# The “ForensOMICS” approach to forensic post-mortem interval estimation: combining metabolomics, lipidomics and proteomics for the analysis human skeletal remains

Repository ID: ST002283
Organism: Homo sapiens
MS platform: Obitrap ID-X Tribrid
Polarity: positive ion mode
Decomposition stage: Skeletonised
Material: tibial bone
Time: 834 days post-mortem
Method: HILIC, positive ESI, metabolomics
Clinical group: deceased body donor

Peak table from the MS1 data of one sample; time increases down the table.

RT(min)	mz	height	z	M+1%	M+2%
5.89	611.720	8.2e4	-	-	-
5.94	198.123	9.9e4	-	-	-
5.94	187.118	9.3e4	-	-	-
5.95	369.176	2.2e5	-	-	-
5.95	709.945	2.1e5	-	-	-
5.95	386.203	1.8e5	-	-	-
5.95	578.412	1.4e5	-	-	-
5.95	120.055	1.4e5	-	-	-
5.95	778.545	1.4e5	-	-	-
5.95	498.266	1.2e5	-	-	-
5.95	226.118	9.6e4	-	-	-
5.95	640.737	8.7e4	-	-	-
5.95	735.020	7.4e4	-	-	-
5.95	729.590	7.3e4	-	-	-
5.98	285.155	1.1e5	-	-	-
5.99	112.086	2.8e5	-	-	-
5.99	142.097	1.7e5	-	-	-
5.99	201.134	9.6e4	-	-	-
5.99	364.149	8.9e4	-	-	-
5.99	176.102	3.2e5	-	-	-
5.99	194.128	3.0e5	1	11	-
5.99	408.185	2.0e5	-	-	-
5.99	218.113	8.6e4	-	-	-
6.00	173.461	3.1e5	-	-	-
6.00	231.144	2.7e5	1	11	-
6.00	439.229	1.7e5	1	22	-
6.00	307.137	8.4e4	-	-	-
6.02	270.144	2.3e5	1	13	-
6.02	292.126	1.7e5	-	-	-
6.02	461.211	1.2e5	-	-	-
6.02	171.112	7.6e4	-	-	-
6.02	169.097	7.4e4	-	-	-
6.03	294.105	1.4e5	-	-	-
6.03	286.139	1.2e5	-	-	-
6.05	131.100	2.6e5	-	-	-
6.05	272.123	1.9e5	1	16	-
6.07	197.091	1.1e5	-	-	-
6.08	231.169	1.1e5	-	-	-
6.11	173.459	8.6e4	-	-	-
6.13	278.110	3.6e5	-	-	-
6.13	327.165	9.4e4	-	-	-
6.13	185.139	9.1e4	-	-	-
6.13	211.107	7.8e4	-	-	-
6.14	252.095	2.0e5	-	-	-
6.14	228.170	1.4e5	-	-	-
6.14	426.234	1.3e5	-	-	-
6.15	201.098	1.2e5	-	-	-
6.15	230.113	8.5e4	-	-	-
6.16	280.176	9.3e4	-	-	-
6.17	131.094	2.4e5	-	-	-
6.17	406.169	2.3e5	1	14	-
6.18	239.102	2.9e5	1	17	-
6.19	384.187	4.2e5	1	20	-
6.19	857.596	2.1e5	-	-	-
6.19	800.559	9.6e4	-	-	-
6.19	555.854	8.7e4	-	-	-
6.19	533.841	7.9e4	-	-	-
6.19	290.116	7.8e4	-	-	-
6.20	149.128	1.4e5	-	-	-
6.20	196.069	9.4e4	-	-	-
6.23	194.128	1.3e5	-	-	-
6.24	271.139	2.4e5	-	-	-
6.26	254.113	2.6e5	1	12	-
6.27	293.121	2.3e5	-	-	-
6.27	187.155	2.3e5	-	-	-
6.27	176.102	1.3e5	-	-	-
6.27	155.053	1.2e5	-	-	-
6.27	261.089	8.9e4	-	-	-
6.27	402.196	7.7e4	-	-	-
6.27	203.138	7.5e4	-	-	-
6.27	479.642	7.5e4	-	-	-
6.29	272.207	1.4e5	-	-	-
6.29	213.134	7.6e4	-	-	-
6.30	115.086	1.2e5	-	-	-
6.30	117.102	9.9e4	-	-	-
6.31	165.102	2.1e5	1	10	-
6.33	243.144	1.6e5	-	-	-
6.35	242.113	8.9e4	-	-	-
6.36	125.070	1.1e5	-	-	-
6.36	651.453	8.8e4	-	-	-
6.38	549.265	2.8e5	1	33	-
6.39	522.999	3.5e5	-	-	-
6.39	552.685	2.5e5	-	-	-
6.39	412.218	2.4e5	-	-	-
6.39	129.102	2.3e5	-	-	-
6.39	401.261	1.1e5	-	-	-
6.39	569.303	1.1e5	-	-	-
6.39	467.300	1.1e5	-	-	-
6.39	434.200	8.9e4	-	-	-
6.39	413.214	8.5e4	-	-	-
6.39	210.123	7.6e4	-	-	-
6.41	710.446	9.2e4	-	-	-
6.42	687.430	4.0e5	2	64	-
6.42	665.417	3.8e5	1	29	-
6.42	643.404	3.7e5	-	-	-
6.42	508.324	3.4e5	-	-	-
6.42	173.459	3.3e5	-	-	-
6.42	538.009	3.0e5	-	-	-
6.42	581.701	3.0e5	-	-	-
6.42	567.025	2.8e5	-	-	-
6.42	731.958	2.8e5	1	14	-
6.42	493.649	2.7e5	-	-	-
6.42	775.482	2.6e5	-	-	-
6.42	160.133	2.5e5	-	-	-
6.42	599.378	2.3e5	-	-	-
6.42	134.117	2.2e5	-	-	-
6.42	797.997	2.2e5	-	-	-
6.42	626.061	1.7e5	-	-	-
6.42	345.191	1.7e5	-	-	-
6.42	696.435	1.7e5	-	-	-
6.42	479.308	1.6e5	-	-	-
6.42	494.318	1.5e5	-	-	-
6.42	567.694	1.5e5	-	-	-
6.42	771.049	1.4e5	-	-	-
6.42	160.107	1.3e5	-	-	-
6.42	489.313	9.6e4	-	-	-
6.42	612.759	9.5e4	-	-	-
6.42	721.505	8.4e4	-	-	-
6.42	454.276	7.7e4	-	-	-
6.42	139.122	7.5e4	-	-	-
6.45	199.118	9.8e4	-	-	-
6.46	712.328	1.8e5	1	48	-
6.46	171.123	1.0e5	-	-	-
6.46	732.459	9.2e4	-	-	-
6.46	325.222	8.4e4	-	-	-
6.46	669.753	7.6e4	-	-	-
6.48	260.134	1.5e5	-	-	-
6.48	354.176	1.0e5	-	-	-
6.48	423.274	9.5e4	-	-	-
6.48	471.255	7.3e4	-	-	-
6.48	622.394	7.3e4	-	-	-
6.48	328.160	2.7e5	1	17	-
6.48	493.984	2.1e5	-	-	-
6.48	492.815	2.0e5	-	-	-
6.48	311.134	1.9e5	-	-	-
6.48	577.365	1.9e5	-	-	-
6.48	350.143	1.6e5	-	-	-
6.48	410.787	1.3e5	-	-	-
6.48	214.118	1.2e5	-	-	-
6.48	254.113	1.1e5	-	-	-
6.48	226.165	1.1e5	-	-	-
6.48	548.255	1.1e5	-	-	-
6.48	570.711	9.5e4	-	-	-
6.48	144.101	9.4e4	-	-	-
6.48	373.219	9.0e4	-	-	-
6.48	356.192	7.6e4	-	-	-
6.49	187.118	1.4e5	-	-	-
6.49	420.187	9.4e4	-	-	-
6.51	143.081	1.2e5	-	-	-
6.51	134.071	1.0e5	-	-	-
6.51	254.160	9.0e4	-	-	-
6.55	169.108	2.6e5	-	-	-
6.57	152.093	1.9e5	-	-	-
6.57	640.737	1.1e5	-	-	-
6.57	836.587	1.0e5	-	-	-
6.57	305.156	8.5e4	-	-	-
6.58	145.097	3.3e5	-	-	-
6.58	611.051	2.2e5	-	-	-
6.58	131.162	1.5e5	-	-	-
6.58	508.993	1.0e5	-	-	-
6.58	258.155	9.6e4	-	-	-
6.58	342.176	8.9e4	-	-	-
6.58	655.078	7.4e4	3	149	-
6.59	310.241	3.8e5	1	13	-
6.59	537.675	2.8e5	-	-	-
6.59	582.035	2.5e5	-	-	-
6.59	709.945	2.5e5	-	-	-
6.59	841.521	2.3e5	2	59	-
6.59	819.508	2.2e5	1	45	-
6.59	643.906	2.1e5	2	45	-
6.59	386.203	2.0e5	-	-	-
6.59	596.376	2.0e5	1	31	-
6.59	478.974	1.8e5	-	-	-
6.59	538.344	1.8e5	-	-	-
6.59	625.727	1.8e5	-	-	-
6.59	553.019	1.6e5	-	-	-
6.59	621.893	1.6e5	-	-	-
6.59	555.352	1.6e5	-	-	-
6.59	215.149	1.5e5	-	-	-
6.59	173.461	1.4e5	-	-	-
6.59	328.197	1.4e5	-	-	-
6.59	885.547	1.3e5	2	84	-
6.59	477.309	1.3e5	-	-	-
6.59	611.720	1.3e5	-	-	-
6.59	533.716	1.3e5	-	-	-
6.59	597.045	1.3e5	-	-	-
6.59	433.283	1.1e5	-	-	-
6.59	582.370	1.1e5	-	-	-
6.59	464.298	1.1e5	3	96	-
6.59	228.170	1.1e5	-	-	-
6.59	864.036	1.0e5	2	53	-
6.59	445.287	1.0e5	2	56	-
6.59	607.428	1.0e5	3	63	-
6.59	549.060	9.8e4	-	-	-
6.59	511.828	9.8e4	-	-	-
6.59	328.232	9.7e4	-	-	-
6.59	416.285	9.5e4	-	-	-
6.59	626.395	9.0e4	-	-	-
6.59	165.102	8.8e4	-	-	-
6.59	565.359	8.3e4	-	-	-
